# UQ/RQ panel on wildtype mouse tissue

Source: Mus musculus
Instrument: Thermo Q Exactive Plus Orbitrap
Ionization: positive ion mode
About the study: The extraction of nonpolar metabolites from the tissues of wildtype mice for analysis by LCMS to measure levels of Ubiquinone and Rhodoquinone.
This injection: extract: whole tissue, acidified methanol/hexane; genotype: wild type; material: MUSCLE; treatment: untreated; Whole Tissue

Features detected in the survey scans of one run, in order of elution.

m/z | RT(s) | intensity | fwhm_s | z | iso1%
677.477 | 508 | 3.9e4 | 5 | - | -
952.699 | 508 | 3.8e4 | 3 | - | -
811.577 | 508 | 3.8e4 | 3 | - | -
671.472 | 508 | 3.7e4 | 17 | - | -
655.490 | 508 | 3.7e4 | 3 | - | -
959.715 | 508 | 3.6e4 | 5 | - | -
969.733 | 508 | 3.5e4 | 11 | - | -
864.628 | 508 | 3.5e4 | 5 | - | -
833.439 | 508 | 3.5e4 | 6 | - | -
901.707 | 508 | 3.5e4 | 2 | - | -
961.716 | 508 | 3.4e4 | 12 | 1 | 59
950.681 | 508 | 3.3e4 | 3 | - | -
930.673 | 508 | 3.2e4 | 3 | - | -
821.610 | 508 | 3.1e4 | 4 | - | -
888.745 | 508 | 3.1e4 | 3 | - | -
957.705 | 508 | 3.1e4 | 4 | - | -
954.730 | 508 | 3.1e4 | 14 | - | -
648.474 | 508 | 2.8e4 | 34 | - | -
874.778 | 508 | 2.8e4 | 1 | - | -
877.737 | 508 | 2.8e4 | 1 | - | -
774.430 | 508 | 2.8e4 | 14 | - | -
879.763 | 508 | 2.6e4 | 2 | 1 | 79
702.415 | 508 | 2.6e4 | 2 | - | -
623.377 | 508 | 2.6e4 | 4 | 1 | 39
629.621 | 508 | 2.5e4 | 5 | - | -
833.592 | 508 | 2.5e4 | 6 | - | -
651.447 | 508 | 2.5e4 | 3 | - | -
777.578 | 508 | 2.4e4 | 8 | - | -
699.393 | 508 | 2.4e4 | 7 | - | -
716.558 | 508 | 2.4e4 | 13 | - | -
975.758 | 508 | 2.3e4 | 2 | - | -
721.494 | 508 | 2.3e4 | 11 | - | -
972.742 | 508 | 2.3e4 | 13 | - | -
691.484 | 508 | 2.2e4 | 2 | - | -
970.722 | 508 | 2.2e4 | 2 | - | -
631.558 | 508 | 2.2e4 | 3 | - | -
703.512 | 508 | 2.1e4 | 3 | - | -
704.513 | 508 | 2.1e4 | 8 | - | -
616.626 | 508 | 3.9e4 | 4 | - | -
800.575 | 508 | 2.9e4 | 4 | - | -
683.443 | 508 | 2.6e4 | 6 | - | -
948.695 | 508 | 2.6e4 | 4 | - | -
838.624 | 508 | 2.3e4 | 3 | - | -
947.707 | 508 | 4.3e4 | 2 | - | -
965.741 | 508 | 2.6e4 | 1 | - | -
618.626 | 508 | 2.1e4 | 2 | - | -
788.601 | 508 | 3.1e4 | 13 | - | -
967.719 | 508 | 2.8e4 | 2 | - | -
942.736 | 509 | 4.0e4 | 2 | - | -
880.615 | 509 | 3.4e4 | 3 | - | -
693.469 | 509 | 3.4e4 | 12 | - | -
639.426 | 509 | 3.1e4 | 2 | 1 | 49
798.663 | 509 | 2.4e4 | 3 | - | -
660.510 | 509 | 2.2e4 | 3 | - | -
673.488 | 509 | 4.6e4 | 6 | 1 | 41
759.577 | 509 | 4.3e4 | 10 | - | -
785.571 | 509 | 4.1e4 | 3 | - | -
967.698 | 509 | 3.9e4 | 5 | - | -
691.497 | 509 | 2.4e4 | 1 | - | -
666.642 | 509 | 2.4e4 | 30 | - | -
707.473 | 509 | 2.3e4 | 1 | - | -
753.506 | 509 | 2.3e4 | 2 | - | -
973.740 | 509 | 2.2e4 | 5 | - | -
748.540 | 509 | 2.6e4 | 12 | - | -
774.448 | 509 | 2.3e4 | 2 | - | -
701.399 | 509 | 4.3e4 | 8 | - | -
747.523 | 509 | 3.8e4 | 7 | - | -
814.649 | 509 | 3.8e4 | 2 | 1 | 69
802.604 | 509 | 3.7e4 | 11 | - | -
902.706 | 509 | 3.6e4 | 1 | - | -
827.601 | 509 | 3.4e4 | 5 | - | -
959.723 | 509 | 2.6e4 | 3 | 1 | 66
853.592 | 509 | 2.6e4 | 2 | - | -
703.519 | 509 | 2.3e4 | 1 | - | -
812.641 | 509 | 2.2e4 | 2 | - | -
977.699 | 509 | 2.1e4 | 1 | - | -
645.452 | 509 | 4.1e4 | 9 | - | -
843.693 | 509 | 3.6e4 | 5 | - | -
955.727 | 509 | 3.6e4 | 9 | - | -
950.672 | 509 | 3.6e4 | 3 | - | -
671.471 | 509 | 3.4e4 | 4 | - | -
755.554 | 509 | 3.3e4 | 2 | - | -
688.528 | 509 | 3.2e4 | 12 | - | -
675.496 | 509 | 3.1e4 | 2 | 1 | 43
783.586 | 509 | 3.0e4 | 1 | - | -
877.621 | 509 | 2.8e4 | 7 | - | -
836.572 | 509 | 2.7e4 | 6 | - | -
643.354 | 509 | 2.7e4 | 3 | - | -
723.503 | 509 | 2.6e4 | 26 | - | -
873.747 | 509 | 2.4e4 | 5 | - | -
769.611 | 509 | 2.4e4 | 3 | - | -
761.584 | 509 | 2.4e4 | 5 | - | -
862.611 | 509 | 2.3e4 | 14 | - | -
964.728 | 509 | 2.3e4 | 12 | - | -
689.510 | 509 | 2.1e4 | 1 | - | -
640.585 | 509 | 2.1e4 | 5 | - | -
681.492 | 510 | 3.4e4 | 73 | - | -
902.685 | 510 | 2.8e4 | 5 | - | -
635.450 | 510 | 2.2e4 | 3 | - | -
825.585 | 510 | 2.6e4 | 1 | - | -
661.443 | 510 | 2.0e4 | 2 | - | -
969.725 | 510 | 2.6e4 | 3 | 1 | 70
830.626 | 510 | 2.1e4 | 3 | - | -
942.723 | 511 | 2.7e4 | 1 | - | -
874.805 | 511 | 2.3e4 | 2 | - | -
853.586 | 511 | 2.1e4 | 2 | - | -
900.755 | 511 | 3.2e4 | 2 | - | -
802.599 | 511 | 3.2e4 | 1 | - | -
815.652 | 511 | 2.5e4 | 1 | - | -
639.429 | 511 | 2.4e4 | 1 | - | -
769.607 | 511 | 2.3e4 | 1 | - | -
760.585 | 511 | 2.2e4 | 2 | - | -
950.685 | 511 | 3.1e4 | 3 | - | -
814.634 | 511 | 3.0e4 | 1 | - | -
926.724 | 511 | 4.4e4 | 1 | - | -
903.643 | 511 | 4.2e4 | 3 | - | -
930.675 | 511 | 3.2e4 | 2 | - | -
880.638 | 511 | 3.1e4 | 7 | - | -
755.569 | 511 | 3.0e4 | 1 | - | -
786.590 | 511 | 3.0e4 | 8 | - | -
968.716 | 511 | 2.6e4 | 1 | - | -
833.423 | 511 | 2.5e4 | 1 | - | -
800.570 | 511 | 2.5e4 | 3 | - | -
643.371 | 511 | 2.4e4 | 2 | - | -
971.741 | 511 | 2.4e4 | 14 | - | -
789.598 | 511 | 2.2e4 | 6 | - | -
674.497 | 511 | 2.2e4 | 2 | - | -
948.722 | 511 | 2.1e4 | 1 | - | -
753.510 | 511 | 2.1e4 | 5 | 1 | 40
837.592 | 512 | 3.1e4 | 2 | - | -
802.606 | 512 | 2.5e4 | 1 | - | -
643.355 | 512 | 2.5e4 | 2 | - | -
640.583 | 512 | 2.3e4 | 6 | 1 | 50
655.492 | 512 | 2.2e4 | 2 | - | -
733.549 | 512 | 2.1e4 | 5 | - | -
953.725 | 512 | 4.5e4 | 4 | - | -
965.722 | 512 | 2.9e4 | 3 | - | -
827.589 | 512 | 2.6e4 | 2 | - | -
837.602 | 513 | 3.1e4 | 1 | - | -
815.654 | 513 | 2.6e4 | 1 | - | -
755.558 | 513 | 2.6e4 | 1 | - | -
748.533 | 513 | 2.2e4 | 5 | - | -
674.499 | 513 | 2.0e4 | 1 | - | -
785.585 | 513 | 3.9e4 | 1 | - | -
874.805 | 513 | 2.4e4 | 3 | - | -
821.621 | 513 | 2.4e4 | 1 | - | -
879.760 | 513 | 2.2e4 | 1 | - | -
785.573 | 513 | 3.7e4 | 3 | - | -
861.609 | 513 | 3.3e4 | 1 | - | -
902.690 | 513 | 2.4e4 | 1 | - | -
948.713 | 513 | 2.4e4 | 2 | - | -
761.574 | 513 | 2.3e4 | 2 | - | -
825.592 | 513 | 2.1e4 | 2 | - | -
946.734 | 513 | 2.4e4 | 1 | - | -
797.625 | 513 | 2.4e4 | 2 | - | -
639.410 | 513 | 2.4e4 | 2 | - | -
649.443 | 513 | 3.6e4 | 1 | - | -
766.523 | 513 | 2.4e4 | 10 | - | -
797.568 | 513 | 2.1e4 | 1 | - | -
769.593 | 514 | 2.1e4 | 1 | - | -
645.455 | 514 | 3.5e4 | 8 | - | -
605.417 | 514 | 3.0e4 | 1 | - | -
823.583 | 514 | 2.9e4 | 2 | - | -
639.426 | 514 | 2.9e4 | 7 | - | -
655.483 | 514 | 2.6e4 | 3 | - | -
821.608 | 514 | 2.3e4 | 2 | - | -
726.465 | 514 | 2.0e4 | 3 | - | -
856.647 | 514 | 3.8e4 | 13 | - | -
930.683 | 514 | 2.5e4 | 4 | - | -
730.553 | 514 | 2.3e4 | 27 | - | -
926.705 | 514 | 4.6e4 | 7 | - | -
649.447 | 514 | 4.0e4 | 7 | - | -
901.692 | 514 | 3.7e4 | 1 | - | -
677.479 | 514 | 3.5e4 | 8 | - | -
747.528 | 514 | 3.5e4 | 2 | - | -
802.603 | 514 | 3.4e4 | 4 | - | -
853.606 | 514 | 2.9e4 | 2 | - | -
769.611 | 514 | 2.7e4 | 6 | - | -
825.575 | 514 | 2.6e4 | 2 | - | -
786.598 | 514 | 2.6e4 | 2 | - | -
753.497 | 514 | 2.3e4 | 3 | - | -
661.440 | 514 | 2.2e4 | 3 | - | -
861.612 | 514 | 3.4e4 | 4 | - | -
813.609 | 515 | 4.8e4 | 6 | - | -
928.713 | 515 | 4.3e4 | 9 | - | -
945.726 | 515 | 4.2e4 | 6 | - | -
942.724 | 515 | 3.3e4 | 1 | - | -
950.681 | 515 | 3.2e4 | 7 | - | -
675.502 | 515 | 3.2e4 | 16 | - | -
957.709 | 515 | 3.1e4 | 8 | - | -
659.532 | 515 | 3.1e4 | 12 | - | -
798.673 | 515 | 3.0e4 | 12 | - | -
959.713 | 515 | 2.9e4 | 8 | 1 | 66
965.724 | 515 | 2.9e4 | 4 | - | -
815.638 | 515 | 2.8e4 | 2 | - | -
758.589 | 515 | 2.6e4 | 13 | - | -
727.462 | 515 | 2.6e4 | 11 | - | -
629.619 | 515 | 2.4e4 | 7 | - | -
774.430 | 515 | 2.4e4 | 7 | - | -
964.730 | 515 | 2.2e4 | 1 | - | -
903.639 | 515 | 3.7e4 | 4 | - | -
837.600 | 515 | 3.3e4 | 1 | - | -
950.688 | 515 | 3.0e4 | 2 | - | -
902.677 | 515 | 2.9e4 | 5 | - | -
683.442 | 515 | 2.8e4 | 5 | - | -
800.575 | 515 | 2.7e4 | 7 | - | -
788.601 | 515 | 2.6e4 | 5 | - | -
833.596 | 515 | 2.5e4 | 7 | - | -
635.450 | 515 | 2.5e4 | 5 | - | -
796.535 | 515 | 2.1e4 | 8 | - | -
830.641 | 515 | 2.0e4 | 2 | - | -
707.484 | 515 | 2.0e4 | 4 | - | -
792.548 | 515 | 2.3e4 | 3 | - | -
833.440 | 515 | 3.1e4 | 5 | - | -
786.584 | 515 | 2.9e4 | 2 | - | -
797.647 | 515 | 2.9e4 | 2 | - | -
877.752 | 515 | 2.4e4 | 7 | - | -
942.731 | 515 | 4.2e4 | 9 | - | -
901.680 | 515 | 4.0e4 | 3 | - | -
787.588 | 515 | 3.8e4 | 8 | - | -
811.583 | 515 | 3.7e4 | 6 | - | -
864.631 | 515 | 3.5e4 | 5 | - | -
827.601 | 515 | 3.5e4 | 5 | - | -
793.566 | 515 | 3.2e4 | 10 | - | -
638.610 | 515 | 3.0e4 | 27 | 1 | 48
853.722 | 515 | 2.6e4 | 29 | - | -
831.624 | 515 | 2.3e4 | 1 | - | -
972.738 | 515 | 2.1e4 | 7 | - | -
903.650 | 516 | 4.6e4 | 2 | - | -
821.615 | 516 | 3.0e4 | 5 | - | -
810.546 | 516 | 2.2e4 | 2 | - | -
804.592 | 516 | 2.1e4 | 1 | - | -
666.458 | 516 | 2.1e4 | 5 | - | -
929.675 | 516 | 4.3e4 | 1 | - | -
843.690 | 516 | 3.6e4 | 3 | - | -
969.728 | 516 | 2.8e4 | 4 | 1 | 72
851.578 | 516 | 2.6e4 | 2 | 1 | 37
758.589 | 516 | 2.4e4 | 4 | - | -
844.723 | 516 | 2.1e4 | 2 | - | -
639.410 | 516 | 2.9e4 | 2 | - | -
812.631 | 516 | 2.5e4 | 3 | - | -
947.722 | 516 | 4.1e4 | 4 | - | -
789.594 | 516 | 2.4e4 | 1 | - | -
643.354 | 516 | 2.3e4 | 1 | - | -
733.549 | 516 | 2.2e4 | 3 | - | -
877.609 | 516 | 2.1e4 | 3 | - | -
818.596 | 516 | 2.1e4 | 4 | - | -
701.399 | 517 | 4.2e4 | 6 | - | -
971.731 | 517 | 2.1e4 | 3 | - | -
967.704 | 517 | 3.2e4 | 6 | 1 | 64
797.567 | 517 | 3.0e4 | 2 | - | -
879.753 | 517 | 3.0e4 | 3 | 1 | 71
853.602 | 517 | 2.7e4 | 2 | - | -
815.641 | 517 | 2.6e4 | 1 | - | -
872.751 | 517 | 4.6e4 | 23 | 1 | 35
671.469 | 517 | 3.4e4 | 7 | - | -
946.726 | 517 | 3.2e4 | 6 | - | -
802.603 | 517 | 3.0e4 | 5 | - | -
796.661 | 517 | 2.8e4 | 12 | - | -
973.738 | 517 | 2.2e4 | 2 | - | -
659.517 | 517 | 2.1e4 | 3 | - | -
879.744 | 517 | 3.7e4 | 2 | - | -
605.410 | 517 | 3.5e4 | 8 | - | -
969.739 | 517 | 2.8e4 | 2 | - | -
954.736 | 517 | 2.7e4 | 1 | - | -
823.579 | 517 | 2.4e4 | 1 | - | -
702.415 | 517 | 2.1e4 | 8 | - | -
705.508 | 517 | 2.1e4 | 7 | - | -
672.537 | 517 | 2.1e4 | 4 | - | -
760.579 | 518 | 3.0e4 | 56 | - | -
955.732 | 518 | 2.6e4 | 1 | - | -
727.454 | 518 | 2.6e4 | 3 | - | -
691.499 | 518 | 2.3e4 | 7 | - | -
643.371 | 518 | 2.2e4 | 6 | 1 | 23
838.602 | 518 | 2.2e4 | 4 | - | -
813.623 | 518 | 3.2e4 | 1 | - | -
827.609 | 518 | 2.9e4 | 1 | - | -
879.639 | 518 | 3.2e4 | 1 | - | -
815.654 | 519 | 2.5e4 | 3 | - | -
604.618 | 519 | 2.1e4 | 1 | - | -
640.585 | 519 | 2.1e4 | 3 | - | -
879.609 | 519 | 5.2e4 | 1 | - | -
686.392 | 519 | 5.0e4 | 5 | - | -
929.675 | 519 | 4.8e4 | 3 | - | -
813.602 | 519 | 4.0e4 | 1 | - | -
701.399 | 519 | 3.7e4 | 1 | - | -
759.580 | 519 | 3.1e4 | 1 | - | -
683.439 | 519 | 3.0e4 | 6 | 1 | 51
954.732 | 519 | 2.9e4 | 1 | 1 | 86
902.682 | 519 | 2.7e4 | 6 | - | -
825.592 | 519 | 2.5e4 | 2 | - | -
769.601 | 519 | 2.4e4 | 2 | - | -
672.518 | 519 | 2.4e4 | 1 | - | -
727.462 | 519 | 2.3e4 | 2 | - | -
959.702 | 519 | 2.3e4 | 1 | - | -
900.686 | 519 | 2.2e4 | 1 | - | -
851.601 | 519 | 2.1e4 | 6 | - | -
873.752 | 519 | 2.0e4 | 2 | - | -
903.650 | 519 | 3.7e4 | 2 | 1 | 56
901.692 | 519 | 3.2e4 | 2 | - | -
861.611 | 519 | 2.6e4 | 2 | - | -
965.719 | 519 | 2.3e4 | 3 | - | -
748.542 | 519 | 2.3e4 | 3 | - | -
755.562 | 520 | 2.1e4 | 2 | 1 | 64
797.566 | 520 | 2.2e4 | 2 | - | -
975.746 | 520 | 2.0e4 | 2 | 1 | 45
879.634 | 520 | 3.5e4 | 2 | - | -
639.421 | 520 | 2.7e4 | 1 | - | -
810.546 | 520 | 2.3e4 | 1 | - | -
843.697 | 521 | 2.4e4 | 1 | - | -
815.642 | 521 | 2.3e4 | 1 | - | -
771.606 | 521 | 2.2e4 | 1 | - | -
796.660 | 521 | 2.1e4 | 2 | - | -
874.807 | 521 | 2.1e4 | 2 | - | -
943.728 | 521 | 2.9e4 | 2 | - | -
903.641 | 521 | 2.8e4 | 1 | - | -
693.473 | 521 | 2.3e4 | 1 | - | -
672.539 | 521 | 2.2e4 | 2 | - | -
901.670 | 521 | 2.6e4 | 2 | - | -
888.764 | 521 | 2.4e4 | 2 | - | -
954.739 | 521 | 2.1e4 | 1 | - | -
783.613 | 521 | 2.1e4 | 1 | - | -
788.603 | 522 | 2.2e4 | 3 | - | -
797.636 | 522 | 2.5e4 | 2 | - | -
899.730 | 522 | 5.3e4 | 2 | - | -
864.628 | 522 | 3.3e4 | 6 | - | -
961.716 | 522 | 2.9e4 | 10 | - | -
604.608 | 522 | 2.6e4 | 6 | - | -
609.352 | 522 | 2.5e4 | 1 | - | -
849.631 | 522 | 2.2e4 | 2 | - | -
661.445 | 522 | 2.1e4 | 1 | - | -
832.644 | 522 | 2.0e4 | 3 | - | -
926.700 | 523 | 5.3e4 | 3 | - | -
879.612 | 523 | 4.9e4 | 2 | - | -
645.449 | 523 | 3.6e4 | 3 | - | -
888.738 | 523 | 3.0e4 | 1 | - | -
774.434 | 523 | 2.3e4 | 1 | - | -
699.395 | 523 | 2.1e4 | 2 | - | -
707.473 | 523 | 2.0e4 | 3 | - | -
949.689 | 523 | 5.0e4 | 2 | - | -
916.701 | 523 | 4.2e4 | 2 | - | -
814.641 | 523 | 4.0e4 | 20 | - | -
811.576 | 523 | 3.7e4 | 2 | - | -
901.684 | 523 | 3.5e4 | 2 | 1 | 75
845.624 | 523 | 2.9e4 | 1 | - | -
967.694 | 523 | 2.8e4 | 1 | - | -
969.727 | 523 | 2.7e4 | 4 | - | -
761.582 | 523 | 2.7e4 | 3 | - | -
948.726 | 523 | 2.5e4 | 2 | - | -
755.564 | 523 | 2.2e4 | 1 | - | -
823.574 | 523 | 2.1e4 | 3 | - | -
792.543 | 523 | 2.1e4 | 1 | - | -
687.524 | 523 | 2.1e4 | 2 | - | -
773.563 | 523 | 5.1e4 | 26 | - | -
701.398 | 523 | 4.4e4 | 4 | - | -
799.567 | 523 | 4.3e4 | 1 | - | -
946.726 | 523 | 3.3e4 | 3 | - | -
963.736 | 523 | 2.9e4 | 3 | - | -
786.579 | 523 | 2.9e4 | 2 | - | -
930.677 | 523 | 2.6e4 | 3 | - | -
874.804 | 523 | 2.2e4 | 2 | - | -
926.716 | 523 | 4.5e4 | 1 | - | -
793.562 | 523 | 2.7e4 | 3 | - | -
965.733 | 523 | 2.6e4 | 3 | - | -
821.607 | 523 | 2.5e4 | 3 | - | -
809.581 | 523 | 2.5e4 | 1 | - | -
971.733 | 523 | 2.3e4 | 5 | - | -
831.628 | 523 | 2.1e4 | 2 | - | -
879.745 | 523 | 2.9e4 | 1 | - | -
737.539 | 523 | 2.1e4 | 1 | - | -
631.471 | 524 | 3.2e4 | 8 | - | -
874.780 | 524 | 2.1e4 | 2 | - | -
903.648 | 524 | 3.7e4 | 1 | - | -
963.721 | 524 | 3.6e4 | 1 | 1 | 56
837.589 | 524 | 3.6e4 | 12 | - | -
679.474 | 524 | 3.3e4 | 7 | - | -
888.735 | 524 | 3.3e4 | 1 | - | -
655.385 | 524 | 3.1e4 | 15 | - | -
969.734 | 524 | 3.0e4 | 2 | - | -
900.774 | 524 | 2.8e4 | 3 | - | -
800.572 | 524 | 2.8e4 | 5 | - | -
658.510 | 524 | 2.8e4 | 13 | - | -
758.588 | 524 | 2.8e4 | 23 | - | -
959.716 | 524 | 2.7e4 | 11 | - | -
786.589 | 524 | 2.7e4 | 3 | - | -
957.707 | 524 | 2.6e4 | 5 | - | -
609.356 | 524 | 2.2e4 | 21 | - | -
812.638 | 524 | 2.1e4 | 3 | - | -
755.575 | 524 | 2.1e4 | 2 | - | -
813.621 | 525 | 4.1e4 | 2 | - | -
677.478 | 525 | 3.6e4 | 6 | - | -
947.721 | 525 | 3.4e4 | 3 | 1 | 90
629.481 | 525 | 3.3e4 | 5 | - | -
788.599 | 525 | 3.2e4 | 10 | - | -
930.685 | 525 | 3.2e4 | 2 | - | -
797.568 | 525 | 2.9e4 | 3 | - | -
961.709 | 525 | 2.8e4 | 3 | - | -
771.604 | 525 | 2.6e4 | 2 | - | -
774.431 | 525 | 2.4e4 | 2 | - | -
748.535 | 525 | 2.3e4 | 2 | - | -
